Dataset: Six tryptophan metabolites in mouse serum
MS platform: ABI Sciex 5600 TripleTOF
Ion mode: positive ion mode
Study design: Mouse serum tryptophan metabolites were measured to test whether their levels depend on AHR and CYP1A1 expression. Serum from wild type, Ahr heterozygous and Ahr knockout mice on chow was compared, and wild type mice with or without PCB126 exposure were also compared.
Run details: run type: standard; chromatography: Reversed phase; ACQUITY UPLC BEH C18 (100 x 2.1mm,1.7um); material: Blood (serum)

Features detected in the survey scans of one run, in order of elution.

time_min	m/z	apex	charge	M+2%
10.77	193.1216	9.2e1	-	-
10.77	201.0734	7.6e1	-	-
10.77	295.1898	6.6e1	-	-
10.81	128.9506	4.5e2	-	-
10.81	780.5496	3.9e2	-	-
10.81	341.1922	2.8e2	-	-
10.81	486.2775	2.4e2	-	-
10.81	453.3065	2.4e2	-	-
10.81	353.1542	2.2e2	-	-
10.81	69.0124	1.8e2	-	-
10.81	412.2919	1.6e2	-	-
10.81	83.9399	1.5e2	-	-
10.81	384.2940	1.4e2	-	-
10.81	360.2067	1.3e2	-	-
10.81	383.2045	1.2e2	-	-
10.81	153.1272	1.2e2	-	-
10.81	210.9349	1.2e2	-	-
10.81	69.0444	1.1e2	-	-
10.81	309.1701	1.1e2	-	-
10.81	275.1630	1.1e2	-	-
10.81	228.1961	9.1e1	-	-
10.81	237.1107	8.3e1	-	-
10.81	89.5068	6.5e1	-	-
10.81	125.0934	6.1e1	-	-
10.85	97.9679	4.2e2	-	-
10.85	489.3049	3.6e2	-	-
10.85	307.1530	3.1e2	-	-
10.85	309.1329	2.8e2	-	-
10.85	185.0784	2.8e2	-	-
10.85	365.1973	2.4e2	-	-
10.85	341.0965	2.3e2	-	-
10.85	219.8968	2.1e2	-	-
10.85	186.9804	2.0e2	-	-
10.85	151.1117	1.8e2	-	-
10.85	375.1791	1.7e2	-	-
10.85	223.1317	1.7e2	-	-
10.85	138.9737	1.5e2	-	-
10.85	129.0511	1.3e2	-	-
10.85	249.1451	1.2e2	-	-
10.85	237.1468	1.0e2	-	-
10.85	424.2895	7.0e1	-	-
10.89	261.1105	6.2e2	1	-
10.89	368.2726	1.5e2	-	-
10.89	338.2184	8.2e1	-	-
10.89	366.2465	7.3e1	-	-
10.89	403.1917	7.1e1	-	-
10.93	55.0058	2.3e2	-	-
10.93	355.1089	9.1e1	-	-
10.97	253.1421	1.2e2	-	-
10.97	325.1626	1.0e2	-	-
10.97	304.8933	6.6e1	-	-
11.01	275.1648	1.4e2	-	-
11.01	544.3395	1.4e2	-	-
11.01	239.1626	1.3e2	-	-
11.01	115.0738	1.2e2	-	-
11.01	327.0790	1.1e2	-	-
11.01	301.0758	1.0e2	-	-
11.01	445.1195	9.6e1	-	-
11.01	144.9826	8.9e1	-	-
11.01	121.9677	7.4e1	-	-
11.05	197.0786	4.2e2	-	-
11.05	195.9116	4.2e2	-	-
11.05	193.1596	3.9e2	-	-
11.05	194.1178	3.4e2	-	-
11.05	191.1290	3.4e2	-	-
11.05	184.8841	3.2e2	-	-
11.05	365.1936	2.6e2	-	-
11.05	301.1406	2.6e2	-	-
11.05	154.9662	2.5e2	-	-
11.05	271.1159	1.8e2	-	-
11.05	337.2251	1.8e2	-	-
11.05	299.1815	1.7e2	-	-
11.05	293.1733	1.6e2	-	-
11.05	333.2059	1.5e2	-	-
11.05	445.2436	1.4e2	-	-
11.05	161.0960	1.4e2	-	-
11.05	261.1315	1.3e2	-	-
11.05	101.9644	1.1e2	-	-
11.05	205.0849	9.8e1	-	-
11.05	140.9936	9.8e1	-	-
11.05	315.1435	9.7e1	-	-
11.05	542.3925	9.5e1	-	-
11.05	526.3670	9.4e1	-	-
11.05	148.9326	8.3e1	-	-
11.05	109.1001	5.9e1	-	-
11.09	253.1808	8.1e1	-	-
11.09	277.1414	6.6e1	-	-
11.09	139.9625	5.8e1	-	-
11.13	368.2684	1.5e2	-	-
11.13	234.0968	1.1e2	-	-
11.17	241.8842	2.2e2	1	-
11.17	171.1001	7.0e1	-	-
11.21	128.9690	1.6e2	-	-
11.21	295.1872	1.4e2	-	-
11.21	358.1995	1.3e2	-	-
11.21	140.9606	1.3e2	-	-
11.21	293.8554	1.2e2	-	-
11.21	353.2329	1.2e2	-	-
11.21	239.1269	1.0e2	-	-
11.21	470.3339	9.6e1	-	-
11.21	363.0767	8.4e1	-	-
11.25	271.0938	8.2e2	-	-
11.25	387.2352	6.6e2	-	-
11.25	447.2939	5.8e2	-	-
11.25	258.8883	4.2e2	-	-
11.25	245.0787	4.1e2	-	-
11.25	503.3164	3.5e2	-	-
11.25	369.2251	3.3e2	-	-
11.25	484.3523	3.2e2	-	-
11.25	293.2002	3.1e2	-	-
11.25	374.2223	2.8e2	-	-
11.25	256.0812	2.5e2	-	-
11.25	505.3410	2.4e2	-	-
11.25	287.1439	2.2e2	-	-
11.25	116.0702	2.2e2	-	-
11.25	171.1375	2.1e2	-	-
11.25	193.1225	2.0e2	-	-
11.25	393.2992	2.0e2	-	-
11.25	101.0590	1.6e2	-	-
11.25	134.0803	1.6e2	-	-
11.25	533.3299	1.5e2	-	-
11.25	265.1766	1.5e2	-	-
11.25	281.1743	1.4e2	-	-
11.25	174.9559	1.2e2	-	-
11.25	511.3497	1.2e2	-	-
11.25	311.1468	1.2e2	-	-
11.25	276.1212	9.3e1	-	-
11.25	79.9966	8.2e1	-	-
11.25	91.5044	8.2e1	-	-
11.25	216.1297	7.7e1	-	-
11.25	368.1811	7.6e1	-	-
11.29	68.9931	4.1e2	-	-
11.29	425.1715	1.7e2	-	-
11.29	203.1063	1.4e2	-	-
11.29	249.1113	1.4e2	-	-
11.29	309.2066	1.3e2	-	-
11.29	442.3361	1.2e2	-	-
11.29	140.9960	1.2e2	-	-
11.29	251.1646	1.2e2	-	-
11.29	330.1971	1.2e2	-	-
11.29	249.1485	1.1e2	-	-
11.29	299.1125	8.8e1	-	-
11.29	252.1582	7.4e1	-	-
11.29	279.1198	6.6e1	-	-
11.33	500.2781	1.5e2	-	-
11.37	297.1673	1.8e2	-	-
11.37	338.2172	1.5e2	-	-
11.37	247.8918	1.1e2	-	-
11.37	313.2368	1.1e2	-	-
11.37	286.1324	9.7e1	-	-
11.37	225.1111	9.1e1	-	-
11.37	56.9643	8.9e1	-	-
11.37	103.9559	7.8e1	-	-
11.37	67.5224	6.9e1	-	-
11.37	171.0633	6.9e1	-	-
11.41	417.2457	5.3e2	-	-
11.41	353.1576	5.2e2	-	-
11.41	255.0592	4.2e2	-	-
11.41	399.2600	4.2e2	-	-
11.41	445.2768	3.5e2	-	-
11.41	393.2104	3.3e2	-	-
11.41	225.9134	2.9e2	-	-
11.41	487.2842	2.8e2	-	-
11.41	62.0232	2.5e2	-	-
11.41	87.9238	1.6e2	-	-
11.41	197.1161	1.6e2	-	-
11.41	333.2014	1.5e2	-	-
11.41	223.1342	1.5e2	-	-
11.41	187.9237	1.3e2	-	-
11.41	327.1446	1.3e2	-	-
11.41	82.0133	8.9e1	-	-
11.41	355.0692	7.9e1	-	-
11.41	139.9633	6.1e1	-	-
11.45	275.1249	8.8e1	-	-
11.48	517.2980	1.1e2	-	-
11.52	191.1047	7.8e1	-	-
11.52	119.0869	7.0e1	-	-
11.52	252.1589	6.8e1	-	-
11.56	547.3469	1.1e2	-	-
11.56	289.1775	1.0e2	-	-
11.56	308.2071	8.3e1	-	-
11.56	357.1548	6.5e1	-	-
11.60	341.1578	4.0e2	-	-
11.60	356.2795	1.3e2	-	-
11.60	351.2150	1.3e2	-	-
11.60	225.1485	1.1e2	-	-
11.60	317.1300	1.0e2	-	-
11.60	441.2076	9.8e1	-	-
11.60	210.9361	8.9e1	-	-
11.60	169.1223	8.2e1	-	-
11.60	344.2284	7.7e1	-	-
11.60	167.1062	7.2e1	-	-
11.64	781.5530	5.4e2	-	-
11.64	568.3396	5.2e2	-	-
11.64	313.1636	4.4e2	-	-
11.64	351.2386	4.1e2	-	-
11.64	371.3165	3.7e2	-	-
11.64	369.1941	3.3e2	-	-
11.64	279.1589	2.9e2	-	-
11.64	483.3568	2.4e2	-	-
